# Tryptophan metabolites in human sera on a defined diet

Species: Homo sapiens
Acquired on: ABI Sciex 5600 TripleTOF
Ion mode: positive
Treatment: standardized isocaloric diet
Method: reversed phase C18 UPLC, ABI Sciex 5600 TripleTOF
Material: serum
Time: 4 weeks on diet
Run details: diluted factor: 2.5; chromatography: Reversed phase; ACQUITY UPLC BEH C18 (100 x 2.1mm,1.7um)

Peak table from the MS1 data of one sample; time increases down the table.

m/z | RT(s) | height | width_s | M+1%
115.951 | 9 | 1.7e2 | 12 | -
95.057 | 9 | 1.0e2 | 12 | -
100.120 | 9 | 6.9e1 | 28 | -
131.980 | 12 | 2.0e2 | 32 | -
94.073 | 12 | 9.4e1 | 32 | -
127.052 | 14 | 4.2e2 | 11 | -
245.915 | 14 | 2.9e2 | 18 | -
145.063 | 14 | 2.5e2 | 9 | -
128.079 | 14 | 2.2e2 | 16 | -
354.366 | 14 | 2.0e2 | 11 | -
155.098 | 14 | 2.0e2 | 32 | -
113.117 | 14 | 1.8e2 | 23 | -
197.147 | 14 | 1.8e2 | 23 | -
130.098 | 14 | 1.7e2 | 18 | -
195.141 | 14 | 1.7e2 | 30 | -
227.165 | 14 | 1.5e2 | 23 | -
115.097 | 14 | 1.5e2 | 11 | -
255.262 | 14 | 1.3e2 | 18 | -
213.946 | 14 | 1.3e2 | 23 | -
202.128 | 14 | 1.3e2 | 11 | -
69.999 | 14 | 1.2e2 | 32 | -
141.107 | 14 | 1.2e2 | 25 | -
98.068 | 14 | 1.1e2 | 28 | -
173.098 | 14 | 1.1e2 | 14 | -
185.946 | 14 | 1.0e2 | 21 | -
109.038 | 14 | 9.7e1 | 32 | -
176.108 | 14 | 9.2e1 | 16 | -
111.090 | 14 | 8.8e1 | 16 | -
177.075 | 14 | 8.7e1 | 23 | -
102.064 | 14 | 8.4e1 | 25 | -
127.089 | 14 | 8.4e1 | 14 | -
155.987 | 14 | 7.0e1 | 28 | -
466.509 | 19 | 2.2e2 | 21 | -
139.125 | 19 | 1.6e2 | 14 | -
276.937 | 19 | 1.6e2 | 21 | -
237.965 | 19 | 1.1e2 | 11 | -
229.170 | 19 | 1.0e2 | 14 | -
282.315 | 19 | 8.7e1 | 23 | -
125.998 | 19 | 8.6e1 | 28 | -
464.498 | 19 | 7.1e1 | 32 | -
55.012 | 21 | 2.3e2 | 32 | -
225.983 | 21 | 2.0e2 | 21 | -
279.127 | 21 | 1.8e2 | 32 | -
218.892 | 21 | 1.1e2 | 23 | -
132.976 | 21 | 9.5e1 | 25 | -
53.847 | 21 | 9.2e1 | 32 | -
253.983 | 21 | 7.7e1 | 21 | -
353.361 | 23 | 1.0e3 | 11 | -
391.335 | 23 | 5.3e2 | 11 | -
208.968 | 23 | 5.3e2 | 32 | -
236.966 | 23 | 5.1e2 | 32 | -
141.083 | 23 | 3.9e2 | 9 | -
335.167 | 23 | 3.1e2 | 11 | -
190.955 | 23 | 3.0e2 | 30 | -
194.140 | 23 | 2.5e2 | 23 | -
241.281 | 23 | 2.5e2 | 30 | -
220.137 | 23 | 2.4e2 | 21 | -
372.150 | 23 | 2.2e2 | 21 | -
371.366 | 23 | 2.2e2 | 16 | -
173.097 | 23 | 2.2e2 | 28 | -
226.286 | 23 | 2.1e2 | 23 | -
169.213 | 23 | 2.1e2 | 14 | -
245.884 | 23 | 2.0e2 | 18 | -
154.102 | 23 | 2.0e2 | 18 | -
367.346 | 23 | 2.0e2 | 23 | -
355.150 | 23 | 1.9e2 | 12 | -
341.135 | 23 | 1.9e2 | 23 | -
351.348 | 23 | 1.8e2 | 9 | -
196.935 | 23 | 1.8e2 | 21 | -
358.247 | 23 | 1.8e2 | 28 | -
221.177 | 23 | 1.8e2 | 11 | -
369.361 | 23 | 1.8e2 | 16 | -
253.209 | 23 | 1.7e2 | 21 | -
242.915 | 23 | 1.7e2 | 16 | -
206.044 | 23 | 1.6e2 | 16 | -
243.913 | 23 | 1.6e2 | 18 | -
142.101 | 23 | 1.6e2 | 23 | -
150.089 | 23 | 1.5e2 | 28 | -
116.986 | 23 | 1.5e2 | 18 | -
170.134 | 23 | 1.5e2 | 11 | -
140.979 | 23 | 1.4e2 | 25 | -
234.118 | 23 | 1.4e2 | 32 | -
144.999 | 23 | 1.4e2 | 16 | -
181.116 | 23 | 1.4e2 | 18 | -
218.131 | 23 | 1.4e2 | 11 | -
107.059 | 23 | 1.3e2 | 16 | -
218.952 | 23 | 1.3e2 | 23 | -
121.041 | 23 | 1.2e2 | 14 | -
153.107 | 23 | 1.2e2 | 28 | -
99.125 | 23 | 1.1e2 | 32 | -
186.010 | 23 | 1.0e2 | 18 | -
97.108 | 23 | 9.7e1 | 23 | -
102.100 | 23 | 9.6e1 | 37 | -
113.045 | 23 | 9.4e1 | 30 | -
279.193 | 23 | 9.3e1 | 18 | -
260.964 | 23 | 9.0e1 | 14 | -
126.104 | 23 | 8.9e1 | 21 | -
147.058 | 23 | 8.5e1 | 21 | -
260.916 | 23 | 8.3e1 | 21 | -
359.337 | 23 | 7.9e1 | 12 | -
172.115 | 23 | 7.3e1 | 32 | -
87.052 | 23 | 7.0e1 | 32 | -
117.969 | 25 | 1.8e2 | 18 | -
183.120 | 25 | 1.0e2 | 16 | -
125.978 | 25 | 8.9e1 | 18 | -
169.117 | 25 | 8.3e1 | 18 | -
85.034 | 25 | 7.4e1 | 32 | -
187.978 | 25 | 7.1e1 | 28 | -
144.970 | 25 | 7.1e1 | 18 | -
246.891 | 28 | 3.6e2 | 9 | -
172.012 | 28 | 3.6e2 | 18 | -
219.200 | 28 | 3.0e2 | 34 | -
184.904 | 28 | 2.6e2 | 14 | -
195.970 | 28 | 2.5e2 | 12 | -
392.337 | 28 | 2.4e2 | 16 | -
217.884 | 28 | 2.1e2 | 32 | -
381.327 | 28 | 1.9e2 | 16 | -
197.927 | 28 | 1.9e2 | 32 | -
234.009 | 28 | 1.7e2 | 28 | -
146.946 | 28 | 1.7e2 | 18 | -
148.950 | 28 | 1.6e2 | 21 | -
181.071 | 28 | 1.5e2 | 12 | -
373.147 | 28 | 1.5e2 | 14 | -
131.131 | 28 | 1.5e2 | 21 | -
163.130 | 28 | 1.4e2 | 21 | -
114.066 | 28 | 1.4e2 | 16 | -
109.111 | 28 | 1.3e2 | 25 | -
115.048 | 28 | 1.3e2 | 14 | -
144.995 | 28 | 1.3e2 | 14 | -
143.951 | 28 | 1.3e2 | 23 | -
85.108 | 28 | 1.3e2 | 28 | -
207.971 | 28 | 1.3e2 | 16 | -
90.514 | 28 | 1.2e2 | 21 | -
159.129 | 28 | 1.2e2 | 23 | -
121.112 | 28 | 1.1e2 | 21 | -
144.080 | 28 | 1.1e2 | 14 | -
281.084 | 28 | 1.0e2 | 32 | -
197.112 | 28 | 9.4e1 | 14 | -
199.127 | 28 | 8.7e1 | 21 | -
221.139 | 28 | 8.4e1 | 14 | -
105.080 | 28 | 7.4e1 | 28 | -
101.069 | 28 | 7.3e1 | 28 | -
189.978 | 28 | 7.1e1 | 28 | -
53.017 | 30 | 2.5e2 | 30 | -
84.003 | 30 | 1.0e2 | 30 | -
138.993 | 30 | 7.2e1 | 23 | -
56.053 | 30 | 7.0e1 | 32 | -
100.941 | 32 | 1.2e2 | 30 | -
139.976 | 32 | 1.0e2 | 21 | -
245.925 | 32 | 9.0e1 | 28 | -
131.999 | 32 | 8.8e1 | 30 | -
155.123 | 32 | 7.2e1 | 16 | -
81.023 | 35 | 8.2e1 | 32 | -
129.067 | 37 | 3.1e2 | 9 | -
200.094 | 37 | 3.1e2 | 23 | -
184.980 | 37 | 2.0e2 | 16 | -
118.950 | 37 | 1.6e2 | 32 | -
153.143 | 37 | 1.3e2 | 11 | -
158.133 | 37 | 1.3e2 | 18 | -
165.082 | 37 | 1.2e2 | 37 | -
75.049 | 37 | 9.4e1 | 32 | -
145.049 | 39 | 7.4e2 | 7 | -
82.020 | 39 | 6.9e2 | 7 | -
111.019 | 39 | 5.0e2 | 11 | -
112.017 | 39 | 4.3e2 | 9 | -
67.026 | 39 | 2.6e2 | 14 | -
68.986 | 39 | 2.3e2 | 7 | -
182.982 | 39 | 1.5e2 | 14 | -
275.925 | 42 | 6.6e2 | 11 | -
204.980 | 42 | 4.7e2 | 14 | -
203.075 | 42 | 3.8e2 | 9 | -
225.940 | 42 | 3.1e2 | 14 | -
115.097 | 42 | 1.4e2 | 16 | -
465.508 | 42 | 1.2e2 | 9 | -
146.180 | 42 | 1.2e2 | 11 | -
476.970 | 44 | 7.1e2 | 12 | -
110.081 | 44 | 6.3e2 | 14 | -
84.087 | 44 | 5.9e2 | 12 | -
424.951 | 44 | 3.9e2 | 12 | -
492.948 | 44 | 3.0e2 | 14 | -
137.084 | 44 | 2.6e2 | 12 | -
155.095 | 44 | 2.5e2 | 11 | -
214.080 | 44 | 2.4e2 | 16 | -
239.117 | 44 | 2.3e2 | 21 | -
356.955 | 44 | 1.9e2 | 9 | -
133.110 | 44 | 1.7e2 | 14 | -
442.926 | 44 | 1.1e2 | 14 | -
124.098 | 44 | 1.0e2 | 12 | -
275.195 | 44 | 9.3e1 | 12 | -
159.165 | 44 | 7.0e1 | 14 | -
335.168 | 46 | 8.7e2 | 18 | 27
449.070 | 46 | 4.9e2 | 14 | -
395.090 | 46 | 4.8e2 | 12 | -
423.099 | 46 | 3.2e2 | 16 | -
393.348 | 46 | 2.6e2 | 16 | -
393.131 | 46 | 1.9e2 | 14 | -
421.324 | 46 | 1.9e2 | 16 | -
185.062 | 46 | 1.4e2 | 16 | -
233.124 | 46 | 1.3e2 | 12 | -
245.078 | 46 | 1.3e2 | 14 | -
